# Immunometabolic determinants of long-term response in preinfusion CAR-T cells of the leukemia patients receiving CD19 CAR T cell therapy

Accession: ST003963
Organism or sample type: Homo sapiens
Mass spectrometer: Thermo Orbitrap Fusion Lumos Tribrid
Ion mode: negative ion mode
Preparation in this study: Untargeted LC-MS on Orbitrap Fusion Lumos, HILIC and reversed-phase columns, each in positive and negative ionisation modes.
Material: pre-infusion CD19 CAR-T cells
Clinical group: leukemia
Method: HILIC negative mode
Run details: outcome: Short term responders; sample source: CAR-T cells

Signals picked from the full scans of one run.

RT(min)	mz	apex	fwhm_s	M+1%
5.69	147.030	5.1e4	20	-
5.69	217.858	4.6e4	4	-
5.69	231.088	3.6e4	27	-
5.69	166.836	3.3e4	4	-
5.69	138.890	3.2e4	5	-
5.69	126.031	3.1e4	88	-
5.69	242.880	2.9e4	4	-
5.70	275.036	2.1e5	4	-
5.70	345.059	2.0e5	4	13
5.70	371.105	1.8e5	4	18
5.70	215.092	9.1e4	4	-
5.70	277.033	8.0e4	3	-
5.70	195.045	7.7e4	5	-
5.70	150.887	6.9e4	3	-
5.70	152.884	6.0e4	4	-
5.70	442.142	5.4e4	4	-
5.70	242.176	4.7e4	31	-
5.70	215.861	4.6e4	3	-
5.70	151.874	4.5e4	5	-
5.70	236.105	4.3e4	25	-
5.70	129.994	4.3e4	3	-
5.70	295.085	4.3e4	4	-
5.70	224.024	4.0e4	3	-
5.70	226.021	4.0e4	3	-
5.70	220.971	3.9e4	5	-
5.70	210.842	3.7e4	2	-
5.70	172.831	3.4e4	4	-
5.70	260.071	3.1e4	5	-
5.70	245.103	3.1e4	27	-
5.70	131.992	3.0e4	2	-
5.71	263.889	1.4e5	6	-
5.71	293.176	1.4e5	28	-
5.71	157.863	9.2e4	5	-
5.71	261.813	8.8e4	6	-
5.71	299.866	7.6e4	6	-
5.71	111.009	6.7e4	22	-
5.71	398.104	6.7e4	4	-
5.71	160.936	6.2e4	5	-
5.71	321.065	6.0e4	3	-
5.71	335.081	4.9e4	4	-
5.71	267.054	4.6e4	5	-
5.71	171.041	4.4e4	7	-
5.71	170.082	4.1e4	8	-
5.71	300.067	4.0e4	4	-
5.71	342.078	3.8e4	6	-
5.71	469.142	3.7e4	4	-
5.71	221.155	3.6e4	31	-
5.71	540.179	3.5e4	5	-
5.71	328.062	3.4e4	4	-
5.71	217.108	3.4e4	8	-
5.71	309.101	3.1e4	9	-
5.71	281.070	3.0e4	4	-
5.71	257.103	2.8e4	9	-
5.72	219.845	2.8e5	6	-
5.72	202.090	2.1e5	6	-
5.72	261.892	2.0e5	6	-
5.72	221.842	1.7e5	6	-
5.72	256.822	1.6e5	6	-
5.72	258.819	1.5e5	6	-
5.72	116.010	1.5e5	10	-
5.72	253.827	1.2e5	6	-
5.72	232.854	7.8e4	3	-
5.72	177.913	5.9e4	3	-
5.72	234.851	5.0e4	6	-
5.72	260.816	4.6e4	6	-
5.72	196.877	3.9e4	7	-
5.72	202.476	3.8e4	6	-
5.72	223.839	3.6e4	6	-
5.72	240.906	3.2e4	4	-
5.72	301.863	3.2e4	5	-
5.73	202.064	3.0e5	14	-
5.73	91.030	1.2e5	5	-
5.73	97.965	3.8e4	6	-
5.73	282.985	3.7e4	10	-
5.73	201.352	3.5e4	18	-
5.73	167.036	3.4e4	190	-
5.73	202.809	3.2e4	17	-
5.74	317.830	4.3e4	2	-
5.74	250.048	3.9e4	10	-
5.74	321.053	3.7e4	6	-
5.74	128.999	2.7e5	6	-
5.74	130.996	1.7e5	6	-
5.74	227.023	1.3e5	6	-
5.74	317.059	6.3e4	5	-
5.74	413.086	5.6e4	6	-
5.74	507.115	5.3e4	5	-
5.74	509.113	4.8e4	5	-
5.74	132.993	2.8e4	8	-
5.75	297.823	3.2e5	6	-
5.75	299.820	2.1e5	6	-
5.76	72.993	3.1e5	53	-
5.76	333.800	1.1e5	5	-
5.76	201.684	6.1e4	13	-
5.76	301.817	4.4e4	5	-
5.76	117.001	3.1e4	4	-
5.76	137.028	2.9e4	24	-
5.77	173.004	2.0e5	27	-
5.77	335.797	1.1e5	6	-
5.77	319.056	8.4e4	6	-
5.77	175.001	8.0e4	19	-
5.77	221.031	7.4e4	3	-
5.77	263.940	6.0e4	5	-
5.77	215.014	5.1e4	4	-
5.77	411.089	4.4e4	5	-
5.77	415.083	4.2e4	5	-
5.77	120.017	3.4e4	31	-
5.78	115.040	2.9e5	18	8
5.78	250.982	2.6e5	5	-
5.78	328.959	5.4e4	9	-
5.78	123.009	3.0e4	82	-
5.78	287.975	2.9e4	5	-
5.78	280.987	2.8e4	9	-
5.79	252.978	1.1e5	6	-
5.79	336.899	4.3e4	5	-
5.79	289.908	3.2e4	6	-
5.80	209.934	1.6e5	6	9
5.80	202.061	1.1e5	3	-
5.80	272.883	6.2e4	5	-
5.80	291.857	5.1e4	4	-
5.80	212.928	4.5e4	5	-
5.80	262.989	4.0e4	4	-
5.80	255.880	3.9e4	5	-
5.81	288.909	2.3e5	6	-
5.81	235.954	1.0e5	4	-
5.81	287.911	8.1e4	6	-
5.81	268.901	4.0e4	5	-
5.81	313.931	3.0e4	3	-
5.82	242.078	7.8e4	8	-
5.82	278.055	6.9e4	10	-
5.82	243.968	4.4e4	9	-
5.82	89.022	3.4e4	7	-
5.83	116.010	1.3e5	7	-
5.83	201.077	4.6e4	23	-
5.84	261.892	2.3e5	6	-
5.84	219.845	2.2e5	6	-
5.84	199.805	2.2e5	6	-
5.84	221.842	1.6e5	5	-
5.84	155.046	1.6e5	7	-
5.84	263.889	1.4e5	6	-
5.84	315.833	1.2e5	6	-
5.84	256.822	1.1e5	4	-
5.84	258.819	1.1e5	4	-
5.84	215.877	1.0e5	9	-
5.84	253.827	9.4e4	4	-
5.84	317.830	8.8e4	6	-
5.84	232.854	8.3e4	4	-
5.84	297.869	7.7e4	6	-
5.84	261.813	7.2e4	4	-
5.84	201.803	7.1e4	6	-
5.84	299.866	6.6e4	5	-
5.84	234.851	5.7e4	4	-
5.84	225.011	4.9e4	4	-
5.84	196.877	4.5e4	6	-
5.84	114.934	4.4e4	35	-
5.84	160.936	4.3e4	6	-
5.84	143.046	4.0e4	15	-
5.84	260.816	3.2e4	4	-
5.84	241.902	3.1e4	8	-
5.84	223.839	2.8e4	4	-
5.85	186.077	1.1e5	6	-
5.85	117.929	9.3e4	36	-
5.85	214.879	4.2e4	12	-
5.86	91.030	1.4e5	26	-
5.87	177.903	1.2e5	8	-
5.87	321.904	4.7e4	6	-
5.87	135.902	4.1e4	8	-
5.87	156.001	4.0e4	39	-
5.87	202.050	3.9e4	6	-
5.87	261.955	2.8e4	15	-
5.88	213.880	2.5e5	8	-
5.88	99.926	7.1e4	26	-
5.88	184.887	3.8e4	22	-
5.89	182.989	7.1e4	53	-
5.89	317.064	2.8e4	14	-
5.90	171.947	1.1e5	14	-
5.90	208.845	4.5e4	12	-
5.90	219.950	3.6e4	10	-
5.90	334.938	3.4e4	7	-
5.90	166.833	3.1e4	14	-
5.91	115.004	3.1e5	35	-
5.91	152.884	6.5e4	13	-
5.91	150.887	5.7e4	14	-
5.91	184.938	5.5e4	17	-
5.91	255.927	4.7e4	12	-
5.91	146.983	3.6e4	13	-
5.92	121.944	6.6e4	28	-
5.93	189.858	7.6e4	10	-
5.93	210.842	5.7e4	12	-
5.93	242.897	4.0e4	13	-
5.94	187.861	1.2e5	10	-
5.94	270.798	6.0e4	10	-
5.94	186.934	3.0e4	16	-
5.95	89.026	7.6e4	10	-
5.95	266.804	5.9e4	10	-
5.95	75.010	3.0e4	3	-
5.96	268.801	9.7e4	10	-
5.96	119.947	2.0e5	28	-
5.96	202.058	1.5e5	8	-
5.96	165.066	3.8e4	6	-
5.97	170.833	1.3e5	11	-
